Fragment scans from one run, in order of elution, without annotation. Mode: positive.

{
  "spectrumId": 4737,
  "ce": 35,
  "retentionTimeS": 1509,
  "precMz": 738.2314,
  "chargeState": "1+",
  "masses": [207.125,208.181,215.177,291.261,303.229,316.162,333.165,351.033,352.167,369.036,370.137,524.742,584.124,626.012,726.731],
  "heights": [14,9,2,3,3,5,2,15,10,84,100,5,3,3,4]
}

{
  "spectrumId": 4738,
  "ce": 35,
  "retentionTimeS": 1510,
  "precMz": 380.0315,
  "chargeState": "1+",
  "masses": [311.981],
  "heights": [100]
}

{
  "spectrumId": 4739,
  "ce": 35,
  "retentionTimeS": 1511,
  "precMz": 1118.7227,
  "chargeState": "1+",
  "masses": [894.045,1010.015,1091.442],
  "heights": [100,68,63]
}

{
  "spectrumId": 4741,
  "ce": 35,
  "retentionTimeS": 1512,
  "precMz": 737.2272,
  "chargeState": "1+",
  "masses": [207.091,350.999,369.049],
  "heights": [11,12,100]
}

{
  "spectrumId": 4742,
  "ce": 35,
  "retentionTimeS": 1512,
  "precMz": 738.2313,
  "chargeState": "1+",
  "masses": [207.048,208.107,291.169,350.900,369.045,370.100,384.403,403.355,576.065,582.895,669.803],
  "heights": [21,12,4,8,100,88,3,3,7,3,3]
}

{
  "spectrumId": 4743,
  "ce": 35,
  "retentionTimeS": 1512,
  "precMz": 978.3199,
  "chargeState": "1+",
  "masses": [369.178,491.376,529.137,557.470,583.275,714.215,737.057,755.466,847.655,866.718,867.420,868.136],
  "heights": [4,3,12,13,7,8,100,6,3,16,8,8]
}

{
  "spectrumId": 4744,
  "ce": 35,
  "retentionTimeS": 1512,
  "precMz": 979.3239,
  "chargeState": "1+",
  "masses": [368.906,377.424,484.810,636.743,660.300,736.884,737.756,828.358,830.867,908.798,950.634,960.241,963.485],
  "heights": [17,29,12,32,44,68,90,21,39,100,30,32,25]
}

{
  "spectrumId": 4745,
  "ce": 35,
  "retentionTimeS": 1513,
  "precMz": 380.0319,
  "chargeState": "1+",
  "masses": [311.918],
  "heights": [100]
}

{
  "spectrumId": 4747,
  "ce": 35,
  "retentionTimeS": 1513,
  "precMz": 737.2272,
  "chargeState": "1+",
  "masses": [207.105,351.102,369.043],
  "heights": [14,16,100]
}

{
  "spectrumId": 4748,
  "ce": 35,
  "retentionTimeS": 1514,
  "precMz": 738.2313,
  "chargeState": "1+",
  "masses": [207.177,208.096,228.112,322.143,351.012,352.157,369.035,370.110,720.067],
  "heights": [22,12,2,3,9,4,77,100,3]
}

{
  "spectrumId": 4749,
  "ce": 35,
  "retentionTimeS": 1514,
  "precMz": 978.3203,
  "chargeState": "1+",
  "masses": [351.105,368.933,485.176,582.554,610.992,628.311,634.458,639.457,736.891,752.803,811.553,815.075,847.434,857.218,887.679,935.412,960.674,961.322],
  "heights": [22,57,10,24,11,23,28,40,100,8,48,9,7,32,74,62,68,60]
}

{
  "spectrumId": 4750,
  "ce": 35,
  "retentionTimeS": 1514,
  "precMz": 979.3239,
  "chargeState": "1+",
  "masses": [308.149,330.222,584.882,688.140,737.963,752.782,808.396,818.658,838.248,860.606,872.893,952.278,957.973,960.900],
  "heights": [8,38,21,13,33,19,9,32,35,11,50,100,43,17]
}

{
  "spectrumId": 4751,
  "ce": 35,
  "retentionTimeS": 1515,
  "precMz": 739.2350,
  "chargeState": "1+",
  "masses": [206.989,207.981,208.884,219.186,236.730,287.240,292.081,352.026,369.064,370.029,371.164,389.137,400.447,480.954,497.386,543.133,561.375,566.051,627.823,650.273,684.954,721.539],
  "heights": [32,6,10,4,3,3,15,9,48,86,100,4,5,2,3,5,5,6,6,4,6,14]
}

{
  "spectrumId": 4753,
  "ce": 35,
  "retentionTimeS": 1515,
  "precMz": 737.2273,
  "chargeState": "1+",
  "masses": [207.199,351.174,369.054],
  "heights": [12,12,100]
}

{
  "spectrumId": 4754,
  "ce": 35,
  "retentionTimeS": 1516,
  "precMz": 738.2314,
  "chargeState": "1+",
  "masses": [207.166,208.043,263.804,351.045,352.161,369.023,370.086,584.357,720.142],
  "heights": [13,5,3,12,13,100,79,2,2]
}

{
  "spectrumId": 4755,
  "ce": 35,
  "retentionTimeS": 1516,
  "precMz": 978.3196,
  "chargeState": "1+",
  "masses": [368.075,369.067,551.125,568.123,574.758,577.998,622.892,669.387,729.339,736.810,737.431,766.229,805.467,809.388,819.369,861.976,916.346,950.715,959.368,960.524],
  "heights": [27,100,27,4,6,30,26,6,41,14,12,14,27,44,17,57,8,9,5,9]
}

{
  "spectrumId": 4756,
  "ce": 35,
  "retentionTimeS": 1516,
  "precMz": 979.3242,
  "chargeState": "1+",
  "masses": [548.729,562.848,709.717,736.636,742.909,768.377,796.036,845.242,908.557,925.348,943.626,960.857],
  "heights": [29,48,27,42,100,57,69,35,18,12,41,13]
}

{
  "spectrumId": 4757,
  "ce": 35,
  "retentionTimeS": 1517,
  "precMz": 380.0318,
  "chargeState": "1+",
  "masses": [311.943],
  "heights": [100]
}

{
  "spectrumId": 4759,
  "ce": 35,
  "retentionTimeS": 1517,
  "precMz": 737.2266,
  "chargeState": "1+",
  "masses": [207.163,351.040,369.044,565.178],
  "heights": [12,16,100,3]
}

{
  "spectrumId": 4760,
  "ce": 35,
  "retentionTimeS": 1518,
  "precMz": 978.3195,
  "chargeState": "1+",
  "masses": [489.344,520.506,660.368,695.261,765.160,822.602,836.187,848.424,942.230,946.151,949.350,955.075,959.168],
  "heights": [10,12,10,29,10,36,13,27,27,22,13,100,10]
}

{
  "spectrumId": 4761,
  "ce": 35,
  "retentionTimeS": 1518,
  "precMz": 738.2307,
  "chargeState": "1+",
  "masses": [207.137,208.164,225.114,351.086,352.143,369.024,370.057,660.307,719.853,725.766],
  "heights": [16,3,3,12,11,100,61,2,2,2]
}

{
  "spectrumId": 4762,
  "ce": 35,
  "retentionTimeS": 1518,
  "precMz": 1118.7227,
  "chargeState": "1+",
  "masses": [572.426,618.519,1004.539,1009.486,1093.592,1100.438],
  "heights": [100,32,34,38,84,27]
}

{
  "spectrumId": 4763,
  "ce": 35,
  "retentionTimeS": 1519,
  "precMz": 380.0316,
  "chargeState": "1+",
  "masses": [311.928],
  "heights": [100]
}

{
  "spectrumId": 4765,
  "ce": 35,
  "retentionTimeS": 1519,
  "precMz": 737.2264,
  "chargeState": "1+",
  "masses": [207.131,351.026,369.037],
  "heights": [10,12,100]
}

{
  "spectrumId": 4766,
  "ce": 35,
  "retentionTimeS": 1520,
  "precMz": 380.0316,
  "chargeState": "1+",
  "masses": [311.941],
  "heights": [100]
}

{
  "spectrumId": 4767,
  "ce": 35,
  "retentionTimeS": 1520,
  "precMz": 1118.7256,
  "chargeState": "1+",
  "masses": [497.461,663.471,753.158,893.539,894.293,1023.281,1051.095,1091.982,1100.739],
  "heights": [33,39,62,36,12,49,56,100,29]
}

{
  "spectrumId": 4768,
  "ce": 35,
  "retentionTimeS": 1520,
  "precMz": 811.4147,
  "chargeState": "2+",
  "masses": [665.823,666.523,680.120,680.922,722.671,727.652,736.364,737.049,780.259,788.174,788.983,793.643,801.798,994.517,1065.518,1066.500,1164.557,1165.562,1166.534,1221.572,1222.521,1223.555],
  "heights": [9,13,75,13,19,6,62,100,3,26,9,10,9,6,8,6,21,17,4,8,6,3]
}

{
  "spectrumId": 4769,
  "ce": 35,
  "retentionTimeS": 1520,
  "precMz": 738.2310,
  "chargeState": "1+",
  "masses": [207.188,208.013,292.168,315.161,333.066,351.123,352.189,369.056,370.041,575.629,681.190,701.927,719.935,723.741],
  "heights": [10,8,3,2,5,13,8,100,76,3,5,4,9,3]
}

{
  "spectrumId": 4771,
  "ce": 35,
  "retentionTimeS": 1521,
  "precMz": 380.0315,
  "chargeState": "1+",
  "masses": [311.947],
  "heights": [100]
}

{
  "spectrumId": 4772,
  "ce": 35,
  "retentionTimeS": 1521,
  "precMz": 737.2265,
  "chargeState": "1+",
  "masses": [207.183,351.065,369.103],
  "heights": [10,9,100]
}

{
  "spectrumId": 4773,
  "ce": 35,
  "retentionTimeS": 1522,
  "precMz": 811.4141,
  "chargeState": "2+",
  "masses": [666.122,680.028,680.949,722.669,723.457,728.174,736.347,737.009,737.913,788.109,788.979,793.222,794.011,801.787,994.464,1065.484,1066.396,1164.535,1165.602,1166.701,1221.462,1222.534],
  "heights": [19,71,15,19,5,5,69,100,4,28,7,9,6,8,6,10,5,22,15,5,7,7]
}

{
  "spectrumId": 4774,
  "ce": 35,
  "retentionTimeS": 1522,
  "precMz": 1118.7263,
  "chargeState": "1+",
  "masses": [619.139,666.402,668.440,683.386,776.377,859.287,894.399,901.338,1008.569,1033.855,1039.044,1045.314,1052.440,1098.489],
  "heights": [23,28,29,32,27,55,100,60,18,91,31,38,58,66]
}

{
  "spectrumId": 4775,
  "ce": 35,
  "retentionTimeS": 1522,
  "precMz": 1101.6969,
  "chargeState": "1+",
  "masses": [339.189,485.332,486.291,504.288,514.279,598.425,607.328,632.266,647.300,665.368,834.316,859.216,891.475,892.480,970.340,988.372,1043.592,1073.476,1083.655],
  "heights": [7,16,6,4,4,4,9,3,23,100,2,2,9,6,3,5,16,3,26]
}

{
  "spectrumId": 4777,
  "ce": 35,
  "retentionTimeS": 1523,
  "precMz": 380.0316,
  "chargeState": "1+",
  "masses": [311.930],
  "heights": [100]
}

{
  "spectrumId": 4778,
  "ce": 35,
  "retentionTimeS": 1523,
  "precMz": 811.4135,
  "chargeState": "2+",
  "masses": [666.117,680.113,681.044,722.368,723.008,727.720,728.509,736.622,737.438,788.165,788.952,793.136,794.019,802.097,994.429,1065.474,1066.500,1164.581,1165.593,1166.570,1221.611,1222.562],
  "heights": [11,47,6,5,9,3,3,100,17,17,4,8,3,4,4,7,4,14,12,3,6,3]
}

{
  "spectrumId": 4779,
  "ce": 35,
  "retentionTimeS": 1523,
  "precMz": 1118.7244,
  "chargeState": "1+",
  "masses": [391.079,894.320,955.066,989.715,1026.064,1043.847,1062.933,1068.287,1090.957],
  "heights": [48,100,84,18,16,81,91,85,40]
}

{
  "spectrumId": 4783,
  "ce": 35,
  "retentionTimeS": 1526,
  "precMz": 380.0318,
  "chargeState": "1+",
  "masses": [311.989],
  "heights": [100]
}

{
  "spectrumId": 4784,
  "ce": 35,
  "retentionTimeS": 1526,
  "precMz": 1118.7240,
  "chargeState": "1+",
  "masses": [551.401,665.900,681.267,715.464,751.142,1018.825,1059.520,1060.556,1086.638],
  "heights": [100,40,42,51,14,77,42,67,86]
}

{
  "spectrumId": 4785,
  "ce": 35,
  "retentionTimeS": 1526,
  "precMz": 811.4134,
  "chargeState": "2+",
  "masses": [666.145,680.076,680.937,722.734,723.592,736.324,737.002,737.871,787.832,788.581,789.394,793.335,793.937,801.802,994.433,1065.428,1066.456,1164.496,1165.488,1166.623,1221.500,1222.598],
  "heights": [18,74,21,19,5,65,100,8,11,23,4,8,7,8,4,10,10,19,16,6,8,6]
}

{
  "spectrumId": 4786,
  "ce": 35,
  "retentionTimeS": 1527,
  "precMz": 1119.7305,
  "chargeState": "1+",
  "masses": [373.327,451.964,526.160,566.293,682.880,738.879,751.500,783.572,814.142,824.476,831.107,873.543,911.984,922.013,962.751,1015.473,1027.542,1055.614,1072.692,1092.363,1098.265,1100.959],
  "heights": [7,21,10,17,12,41,7,15,26,30,40,100,17,22,11,8,18,38,18,58,54,31]
}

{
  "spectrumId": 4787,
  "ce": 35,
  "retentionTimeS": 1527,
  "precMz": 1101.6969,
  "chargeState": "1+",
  "masses": [339.236,391.211,485.317,486.308,504.360,598.409,607.276,632.261,647.305,665.204,745.411,859.297,891.424,892.220,970.462,988.391,1043.378,1073.407,1083.628],
  "heights": [5,3,17,7,4,3,12,3,26,100,4,2,7,5,7,4,15,3,26]
}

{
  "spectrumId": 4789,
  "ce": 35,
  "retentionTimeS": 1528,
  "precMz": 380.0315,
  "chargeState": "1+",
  "masses": [311.963],
  "heights": [100]
}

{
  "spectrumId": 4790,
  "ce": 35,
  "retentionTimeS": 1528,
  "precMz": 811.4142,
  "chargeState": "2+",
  "masses": [665.756,666.356,679.826,680.511,722.383,723.009,727.791,728.551,736.726,737.441,788.366,793.644,801.916,994.388,1065.494,1066.424,1164.537,1165.530,1166.540,1221.581,1222.540,1223.614],
  "heights": [3,9,17,39,4,11,4,4,100,25,23,9,5,3,7,4,8,13,6,4,4,3]
}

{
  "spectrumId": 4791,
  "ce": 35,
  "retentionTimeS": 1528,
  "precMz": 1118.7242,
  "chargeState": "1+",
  "masses": [443.302,578.041,760.349,769.079,882.183,934.528,1018.429,1021.914,1100.483],
  "heights": [31,44,52,96,55,100,67,39,29]
}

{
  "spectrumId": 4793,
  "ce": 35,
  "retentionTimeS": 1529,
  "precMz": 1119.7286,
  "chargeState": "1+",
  "masses": [729.190,751.363,752.237,752.984,777.458,830.299,858.792,877.652,895.591,907.787,1001.318,1014.173,1049.910,1097.362],
  "heights": [15,26,24,45,16,31,32,83,36,38,40,28,100,29]
}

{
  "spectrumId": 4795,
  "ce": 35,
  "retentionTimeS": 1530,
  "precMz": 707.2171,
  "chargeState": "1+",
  "masses": [207.141,291.235,320.947,339.130,351.115,369.114,544.509],
  "heights": [31,2,6,61,14,100,2]
}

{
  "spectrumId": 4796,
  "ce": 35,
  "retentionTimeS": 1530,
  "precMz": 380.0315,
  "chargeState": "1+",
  "masses": [311.957],
  "heights": [100]
}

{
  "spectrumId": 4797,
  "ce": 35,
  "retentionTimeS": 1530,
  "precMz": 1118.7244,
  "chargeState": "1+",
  "masses": [751.312,895.270,1055.465],
  "heights": [4,17,100]
}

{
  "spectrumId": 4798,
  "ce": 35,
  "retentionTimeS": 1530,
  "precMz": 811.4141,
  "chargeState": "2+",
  "masses": [666.057,680.097,681.012,722.655,723.628,727.874,736.589,737.454,788.181,788.933,793.337,794.128,801.666,994.453,1065.453,1066.571,1164.454,1165.517,1166.567,1221.577,1222.576,1223.594],
  "heights": [9,44,8,9,3,5,100,22,20,7,7,5,5,4,6,5,13,13,3,5,5,3]
}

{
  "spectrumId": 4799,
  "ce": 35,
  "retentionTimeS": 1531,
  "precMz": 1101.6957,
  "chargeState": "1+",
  "masses": [339.175,372.201,485.300,486.280,504.395,514.268,598.410,607.281,619.456,632.437,647.253,665.248,745.324,834.465,873.476,891.453,892.391,970.485,988.519,1043.572,1083.675],
  "heights": [5,3,25,11,5,3,4,9,2,3,34,100,4,3,2,9,8,5,5,18,33]
}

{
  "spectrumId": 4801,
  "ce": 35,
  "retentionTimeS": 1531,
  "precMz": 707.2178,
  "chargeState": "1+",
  "masses": [207.068,321.145,339.114,351.071,369.026],
  "heights": [28,6,59,13,100]
}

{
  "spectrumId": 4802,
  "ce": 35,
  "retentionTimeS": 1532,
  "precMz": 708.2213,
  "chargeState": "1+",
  "masses": [207.147,208.229,275.343,291.125,315.196,321.235,322.186,339.079,340.113,350.804,351.967,361.374,369.002,370.132,468.559,480.300,545.590,578.826,595.504,596.487,618.042,690.060],
  "heights": [42,14,3,3,5,11,7,57,68,9,16,4,98,100,3,3,5,5,17,4,5,7]
}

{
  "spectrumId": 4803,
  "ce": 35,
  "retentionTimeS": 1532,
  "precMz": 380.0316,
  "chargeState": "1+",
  "masses": [311.946],
  "heights": [100]
}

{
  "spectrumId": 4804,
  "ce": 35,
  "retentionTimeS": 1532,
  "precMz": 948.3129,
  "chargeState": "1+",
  "masses": [411.804,486.172,576.634,592.321,621.168,722.341,739.574,748.649,749.596,757.358,765.126,765.817,768.287,845.661,857.581,894.465,911.076,911.807,920.967,930.198,931.029,946.483],
  "heights": [20,54,16,64,21,59,52,40,36,48,53,42,11,48,61,9,50,25,100,77,54,18]
}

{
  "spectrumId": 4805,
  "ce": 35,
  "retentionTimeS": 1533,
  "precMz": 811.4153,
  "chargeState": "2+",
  "masses": [308.141,666.077,679.850,680.473,722.694,727.729,736.251,737.005,737.941,788.198,789.120,793.163,793.962,801.707,994.434,1065.407,1066.452,1164.548,1165.565,1166.592,1221.688,1222.624],
  "heights": [4,16,31,40,15,6,57,100,4,25,4,8,9,5,5,9,5,18,17,5,9,5]
}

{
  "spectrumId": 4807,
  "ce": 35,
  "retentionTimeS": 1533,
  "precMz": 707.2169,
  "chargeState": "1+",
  "masses": [207.144,321.150,339.154,351.084,369.104,544.757],
  "heights": [28,6,50,14,100,2]
}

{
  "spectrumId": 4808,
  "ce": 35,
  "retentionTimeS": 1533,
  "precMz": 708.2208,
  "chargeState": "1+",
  "masses": [207.172,208.176,233.264,303.172,321.123,339.059,340.062,351.060,351.976,369.058,370.137,397.340,428.471,437.203,544.895,546.388,595.518,596.309,613.668,689.670],
  "heights": [32,8,2,4,11,66,44,9,7,100,67,3,2,2,4,3,16,3,3,3]
}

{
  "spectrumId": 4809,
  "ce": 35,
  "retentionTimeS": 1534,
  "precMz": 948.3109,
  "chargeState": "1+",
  "masses": [351.116,417.892,457.451,540.656,544.388,592.443,623.842,641.119,646.098,654.478,676.632,681.362,722.530,733.193,735.432,737.176,749.593,765.650,785.754,816.860,904.043,933.359],
  "heights": [9,23,9,14,17,19,12,13,23,15,14,13,20,13,66,30,100,35,10,12,8,37]
}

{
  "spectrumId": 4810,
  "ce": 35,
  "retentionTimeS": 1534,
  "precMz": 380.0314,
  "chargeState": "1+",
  "masses": [311.954],
  "heights": [100]
}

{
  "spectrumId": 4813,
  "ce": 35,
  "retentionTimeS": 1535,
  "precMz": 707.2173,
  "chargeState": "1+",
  "masses": [207.112,303.226,321.142,339.060,351.101,369.029,544.908],
  "heights": [32,2,7,54,12,100,3]
}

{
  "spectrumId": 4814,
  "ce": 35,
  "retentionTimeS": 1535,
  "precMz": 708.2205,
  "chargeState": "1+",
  "masses": [207.126,208.155,321.992,339.050,340.076,351.233,352.149,369.032,370.127,491.484,501.952,539.356,549.635,578.683,595.387,596.501,609.288],
  "heights": [34,13,6,55,53,11,9,67,100,2,2,3,3,2,10,4,2]
}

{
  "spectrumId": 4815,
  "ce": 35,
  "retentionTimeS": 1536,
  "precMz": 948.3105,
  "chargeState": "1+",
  "masses": [277.278,486.201,503.203,519.494,541.063,561.401,573.247,592.345,593.454,610.405,620.371,647.690,722.712,735.695,736.897,738.876,739.636,749.138,813.011,814.788,912.117,930.442],
  "heights": [19,10,20,6,5,9,31,37,20,11,6,6,67,40,26,7,27,34,33,15,9,100]
}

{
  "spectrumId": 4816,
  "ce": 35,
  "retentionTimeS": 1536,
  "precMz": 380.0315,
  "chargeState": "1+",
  "masses": [311.937],
  "heights": [100]
}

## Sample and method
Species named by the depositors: Brassica oleracea var. capitata
Instrument: LTQ-FT (Thermo Fisher Scientific)
This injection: organism: Brassica oleracea var. capitata; tissue: leaf; cultivar: Satsuki Jouou
Project: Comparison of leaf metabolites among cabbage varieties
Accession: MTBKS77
